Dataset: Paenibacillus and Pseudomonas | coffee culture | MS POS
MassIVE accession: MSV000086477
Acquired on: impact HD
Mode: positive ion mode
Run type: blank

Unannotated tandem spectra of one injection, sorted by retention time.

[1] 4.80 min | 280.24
95.04(100)|81.02(92)|109.06(67)|133.06(58)|83.04(40)|123.08(39)|93.02(37)|107.04(36)|119.04(35)|69.02(32)|147.08(29)|114.05(28)|67.00(27)|79.00(26)|111.04(26)|97.06(25)|105.03(21)|91.01(20)|161.10(19)|135.08(19)|125.06(19)|86.01(18)

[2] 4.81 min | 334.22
334.22(100)|149.02(6)|98.93(4)|109.06(4)|222.09(4)|249.16(3)

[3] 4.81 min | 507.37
507.37(100)|195.06(71)|505.36(52)|210.08(38)|318.22(35)|320.24(33)|196.06(7)|319.22(5)|316.21(5)|226.08(4)|321.25(3)|211.08(3)|194.09(3)|504.34(3)|505.29(2)|334.22(2)|142.08(2)|317.21(2)|160.98(2)|193.03(2)|276.93(2)|192.09(2)

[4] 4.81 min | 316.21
316.21(100)|104.99(14)|149.03(14)|195.06(4)

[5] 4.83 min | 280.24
95.04(100)|81.02(84)|109.06(64)|133.06(45)|83.04(42)|105.03(40)|147.08(31)|107.04(27)|121.06(27)|119.04(25)|79.00(25)|93.02(25)|97.06(22)|67.00(20)|91.01(19)|69.02(19)|100.03(18)|123.08(18)|114.05(18)|135.08(17)|111.04(16)|137.06(15)

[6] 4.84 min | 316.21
316.21(100)|104.99(26)|149.02(21)|177.59(12)|187.08(12)|98.93(11)|225.02(10)|256.24(9)|147.05(9)|195.06(9)|107.04(8)|298.15(8)|316.27(8)

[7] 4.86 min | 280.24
95.04(100)|81.02(76)|109.06(69)|133.06(44)|83.04(36)|107.04(36)|105.03(33)|79.00(31)|119.05(31)|147.08(28)|93.02(28)|123.08(27)|91.01(27)|97.06(25)|121.06(21)|135.08(19)|67.00(19)|161.10(18)|97.02(17)|245.21(15)|151.08(14)|137.06(13)

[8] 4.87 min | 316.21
316.21(100)|149.02(13)|104.99(13)|268.24(7)|105.03(7)|256.24(6)|135.08(6)|96.00(5)|153.09(5)|107.93(5)|270.12(5)|150.94(4)|225.02(4)|269.25(4)

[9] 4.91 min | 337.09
220.11(100)|337.09(19)|221.11(18)|234.12(13)|195.06(7)|175.00(6)|335.17(5)|337.22(5)|132.96(4)|181.05(4)

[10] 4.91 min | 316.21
316.21(100)|149.02(37)|96.00(28)|150.03(25)|104.99(21)|104.95(21)|179.03(18)|160.98(18)|187.08(14)|159.56(13)

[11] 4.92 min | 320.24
318.22(100)|320.24(94)|104.95(3)

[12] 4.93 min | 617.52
318.22(100)|320.24(44)|319.23(29)|321.24(10)|540.00(5)|558.02(2)|477.98(2)

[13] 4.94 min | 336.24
220.11(100)|221.11(11)|334.22(11)|195.06(9)|98.93(4)|334.25(4)|318.23(4)|292.97(4)|234.12(3)|137.02(3)|193.05(3)|150.06(3)|136.03(3)

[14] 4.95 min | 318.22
318.22(100)|316.21(1)|156.95(1)

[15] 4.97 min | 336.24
220.10(100)|221.11(13)|80.97(6)|108.00(6)|104.95(6)|122.02(6)|336.18(6)|186.96(5)|112.97(5)|195.06(5)|93.98(5)|126.99(4)|208.04(4)

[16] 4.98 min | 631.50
318.22(100)|319.23(25)|337.09(11)|320.24(9)|336.24(4)|334.22(3)|195.06(3)|220.10(3)

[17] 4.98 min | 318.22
318.22(100)|316.20(1)|318.17(1)

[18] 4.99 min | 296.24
183.11(100)|95.04(55)|81.02(47)|153.09(41)|169.13(40)|109.06(34)|93.02(31)|135.08(28)|139.07(22)|121.06(21)|169.09(20)|123.04(20)|141.09(20)|79.00(20)|107.04(18)|251.22(17)|279.21(17)|123.08(14)|261.20(12)|97.02(11)|181.13(10)|184.11(10)

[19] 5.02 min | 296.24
153.09(100)|135.08(50)|93.02(40)|107.04(36)|95.04(33)|121.06(31)|83.04(31)|81.02(27)|109.06(26)|97.02(18)|183.11(18)|251.21(17)|79.00(17)|83.00(16)|279.21(15)|69.02(14)|91.01(12)|123.08(12)|131.05(11)|67.00(11)|169.09(11)|135.04(10)

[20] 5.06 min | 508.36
508.36(100)|320.24(42)|195.06(37)|318.23(16)|321.24(11)|211.07(7)|505.40(5)|210.09(5)|319.23(4)|196.06(3)|506.34(3)|302.23(3)|118.93(2)|322.25(2)|160.98(2)|264.93(2)|104.99(1)|176.98(1)|136.04(1)|198.12(1)|277.20(1)|197.06(1)

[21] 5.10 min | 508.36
195.06(100)|508.36(78)|318.23(34)|320.24(34)|505.39(11)|302.23(10)|196.06(10)|321.25(9)|506.34(8)|319.23(8)|211.07(7)|506.40(7)|473.36(5)|194.08(5)|277.20(4)|210.09(3)|180.07(3)

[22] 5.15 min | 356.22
320.24(100)|321.24(20)|195.06(15)|186.97(12)|134.97(8)|163.01(7)|322.25(7)|262.10(5)|104.95(5)

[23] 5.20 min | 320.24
320.24(100)|318.22(63)|195.06(2)

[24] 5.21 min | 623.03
623.03(100)|540.00(90)|477.98(37)|558.01(32)|475.99(23)|393.96(18)|455.98(18)|331.94(12)|413.97(11)|320.24(10)|415.96(10)|351.95(9)|541.00(8)|457.97(5)

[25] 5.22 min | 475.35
196.07(100)|197.07(16)|195.06(15)|320.24(7)|302.23(7)|475.34(6)|473.37(6)|473.33(5)|363.16(5)|198.07(5)|251.03(4)|160.98(4)|394.31(4)|148.98(4)|120.95(3)|308.10(3)|134.97(3)|321.24(3)|348.22(3)|337.15(3)|118.93(3)|210.08(3)

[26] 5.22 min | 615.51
320.24(100)|318.22(38)|321.24(18)|319.23(9)|195.06(2)

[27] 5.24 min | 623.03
623.03(100)|540.00(81)|477.99(32)|558.01(30)|475.99(17)|455.98(13)|415.96(12)|393.96(11)|331.94(10)|320.24(9)|413.96(7)|321.25(7)|351.94(6)|541.01(5)|289.93(5)|329.94(4)|457.98(4)

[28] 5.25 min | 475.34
195.06(100)|196.07(54)|473.36(9)|320.24(8)|134.96(7)|475.35(7)|162.97(6)|148.99(5)|160.98(5)|120.95(5)|197.07(5)

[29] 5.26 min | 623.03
623.03(100)|540.00(94)|558.01(36)|477.98(34)|475.99(21)|455.98(17)|415.96(15)|393.96(15)|413.97(13)|351.95(10)|541.00(9)|320.24(7)|331.94(6)|290.91(5)|457.98(4)|333.93(4)|195.06(4)

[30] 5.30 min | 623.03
623.03(100)|540.00(85)|477.98(31)|558.01(31)|475.98(16)|393.96(16)|455.98(12)|415.96(11)|331.94(9)|413.97(9)|541.01(9)|351.95(6)|289.92(6)|353.94(6)|457.98(5)|333.94(4)|559.02(4)|478.98(4)

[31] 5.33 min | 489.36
210.08(100)|211.09(11)|195.06(11)|489.36(10)|302.23(7)|487.35(4)|303.23(2)|320.24(2)

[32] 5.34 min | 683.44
683.44(100)|195.06(3)|519.25(1)|680.50(1)|352.97(1)|134.97(1)

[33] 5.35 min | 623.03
623.03(100)|540.00(83)|558.01(33)|477.98(33)|475.99(17)|393.96(13)|455.98(13)|331.94(12)|413.97(12)|415.97(11)|541.00(10)|353.94(7)|351.95(7)|457.98(5)|289.93(5)|329.94(4)|559.02(4)

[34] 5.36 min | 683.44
683.44(100)|519.26(2)|195.06(1)|680.48(1)|346.26(1)|134.96(1)|661.39(1)|337.10(1)

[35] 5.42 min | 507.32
507.32(100)|195.06(14)|505.39(2)|381.18(2)|320.24(2)|421.21(2)|196.06(1)|134.97(1)|422.21(1)|243.10(1)|318.22(1)|505.35(1)|160.98(1)|107.92(1)|435.23(1)|293.16(1)|171.03(1)|449.25(1)|194.09(1)|155.04(1)

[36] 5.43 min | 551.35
551.35(100)|195.06(10)|120.95(3)|128.91(2)|196.06(2)|104.95(1)|194.08(1)|148.98(1)|199.07(1)|134.96(1)|319.21(1)|218.96(1)

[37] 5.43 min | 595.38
595.38(100)|195.06(4)|186.97(2)|593.30(1)|104.95(1)|509.27(1)|595.25(1)|497.27(1)|134.97(1)|293.15(1)|507.33(1)|120.95(1)|237.08(1)|519.26(1)|352.18(1)

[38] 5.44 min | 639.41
639.41(100)|195.06(6)|228.96(4)|337.09(3)|561.41(3)|562.40(3)|134.96(2)|636.45(2)|155.07(2)|343.21(2)|519.25(2)|280.25(2)|139.04(2)|333.07(2)|637.49(1)|154.09(1)|149.10(1)|363.16(1)

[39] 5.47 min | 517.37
517.37(100)|186.97(5)|104.95(3)|268.98(2)|195.06(1)|363.16(1)|128.92(1)|134.96(1)|156.95(1)|263.07(1)

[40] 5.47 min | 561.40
561.40(100)|519.25(16)|134.96(7)|305.23(5)|195.07(4)|228.96(4)|520.27(4)|307.10(4)|120.95(3)|314.99(3)|315.18(2)|559.51(2)|309.18(2)|250.88(2)|104.95(2)|118.93(2)

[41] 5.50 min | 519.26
519.26(100)|517.37(27)|195.06(2)|104.95(1)|186.96(1)|519.37(1)|251.13(1)|519.43(1)|120.95(1)|194.09(1)|188.94(1)|184.04(1)

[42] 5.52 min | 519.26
519.26(100)|517.37(14)|195.06(2)|519.37(1)|363.16(1)|251.12(1)|104.95(1)|186.96(1)|307.09(1)|148.98(1)

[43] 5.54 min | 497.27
497.27(100)|441.21(22)|442.22(5)|134.96(4)|195.06(3)|385.15(2)|160.98(2)|443.21(1)|104.95(1)|241.95(1)|386.14(1)|309.19(1)

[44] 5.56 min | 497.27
497.27(100)|441.21(23)|442.21(9)|195.06(6)|134.97(3)|176.98(2)|385.15(2)|443.22(2)|160.99(2)|311.13(2)|495.35(1)|309.11(1)|309.19(1)|209.09(1)|118.93(1)|128.92(1)

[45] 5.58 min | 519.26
519.26(100)|517.37(11)|195.06(1)|519.38(1)|268.98(1)|307.09(1)|251.03(1)|128.92(1)|107.92(1)|104.95(1)

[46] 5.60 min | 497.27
497.27(100)|441.21(25)|195.06(13)|186.97(9)|442.22(8)|120.95(7)|134.97(6)|148.98(5)|123.00(4)|166.97(4)|216.04(3)|177.06(3)|235.03(3)

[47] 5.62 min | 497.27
497.28(100)|441.21(18)|195.06(11)|134.97(8)|443.23(7)|184.86(6)|184.04(4)|302.22(4)|198.12(4)|442.21(4)

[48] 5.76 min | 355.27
355.27(100)|195.06(12)|104.95(10)|186.96(9)|325.48(7)|138.03(4)|162.97(4)|134.96(3)

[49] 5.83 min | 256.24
256.24(100)|102.05(13)|88.03(9)|116.06(4)|200.17(2)|175.00(2)|186.15(2)|176.04(2)|144.10(2)|130.09(2)|93.03(1)|95.04(1)|158.12(1)

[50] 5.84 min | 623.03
623.03(100)|540.00(95)|558.02(35)|477.98(28)|393.96(20)|455.98(19)|475.99(17)|415.96(14)|413.97(13)|351.95(10)|541.01(9)|457.98(9)|289.92(7)|290.91(7)|331.93(7)|395.96(6)|478.98(5)|228.96(5)|309.93(5)

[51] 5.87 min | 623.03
623.03(100)|540.00(85)|558.01(32)|477.98(30)|393.96(24)|475.99(16)|413.97(13)|415.96(12)|455.98(12)|289.92(9)|331.94(7)|541.01(7)|195.06(7)|353.94(6)|228.96(6)|351.95(5)|274.92(5)|457.98(4)|559.02(4)|478.97(4)

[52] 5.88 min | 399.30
399.30(100)|195.06(12)|134.97(10)|148.98(8)|156.95(7)|128.92(7)|184.86(6)|397.17(6)|196.06(5)

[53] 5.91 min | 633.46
633.46(100)|353.25(15)|195.06(7)|631.51(6)|120.95(5)|107.93(3)|630.47(3)|334.22(3)|354.25(3)|228.96(3)|630.44(3)|304.25(3)|184.86(2)|631.47(2)|134.96(2)|268.98(2)|199.17(2)|186.98(2)|128.92(2)|244.82(1)|249.09(1)

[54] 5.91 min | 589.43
589.43(100)|304.24(10)|305.25(7)|134.96(3)|195.06(2)|306.25(2)|587.55(2)|184.86(2)|120.95(2)|160.99(1)|589.33(1)|104.95(1)|307.14(1)|196.06(1)|228.96(1)|128.91(1)|242.83(1)|262.96(1)|157.99(1)

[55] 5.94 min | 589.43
589.43(100)|304.24(56)|305.25(52)|306.25(7)|195.06(6)|228.96(6)|587.55(5)|128.92(4)|134.97(4)|160.99(3)|148.98(3)|123.00(3)|258.98(3)|266.87(2)|107.92(2)|348.88(2)|589.31(2)|176.96(2)|120.95(2)|184.85(2)|364.99(2)|321.22(2)

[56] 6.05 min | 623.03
623.03(100)|540.00(98)|558.01(45)|477.98(41)|475.99(25)|455.98(24)|393.96(17)|541.01(15)|413.97(13)|395.96(9)|415.97(9)|331.94(7)|184.86(7)|289.92(7)|457.98(7)|247.91(6)|332.94(6)|125.95(6)|351.96(5)|478.97(5)|559.02(5)|269.92(5)

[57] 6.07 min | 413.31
413.31(100)|184.86(20)|104.95(10)|195.06(6)|160.98(5)|411.20(4)|128.92(4)|186.97(4)|218.05(4)

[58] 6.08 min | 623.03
623.03(100)|540.00(78)|477.98(34)|558.02(33)|393.96(19)|475.99(19)|455.98(15)|541.01(11)|331.94(10)|413.96(8)|291.92(8)|415.96(7)|353.94(7)|478.97(7)|228.96(6)|349.95(5)|134.97(5)|351.95(5)|457.97(5)|274.91(5)|125.95(5)|289.92(4)

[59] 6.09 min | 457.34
457.34(100)|184.86(11)|195.06(9)|134.96(8)|186.96(3)|120.95(3)|202.87(3)|148.98(3)

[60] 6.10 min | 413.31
413.32(100)|184.86(27)|195.06(9)|134.96(9)|162.97(7)|186.97(6)|329.15(4)|104.95(4)|120.95(4)|182.86(3)

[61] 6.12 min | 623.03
623.03(100)|540.00(78)|558.01(31)|477.98(30)|475.99(14)|415.96(14)|393.96(11)|541.00(10)|351.94(10)|455.98(8)|413.97(8)|331.94(7)|457.98(7)|287.93(6)|353.95(6)|289.92(5)|195.06(5)|621.51(5)|184.86(5)|291.92(4)|395.96(4)|309.94(4)

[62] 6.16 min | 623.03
623.03(100)|540.00(80)|477.99(30)|558.02(21)|475.99(15)|455.98(12)|393.96(11)|413.97(8)|415.96(8)|541.01(7)|331.94(7)|184.86(6)|289.93(6)|351.95(5)|559.01(4)|195.06(4)|329.95(4)|353.95(4)

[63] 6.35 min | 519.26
519.26(100)|184.86(16)|195.06(7)|134.97(5)|186.97(3)|120.95(3)|519.36(3)|269.85(3)|517.36(3)|160.99(2)|107.55(2)|479.26(2)|519.40(2)
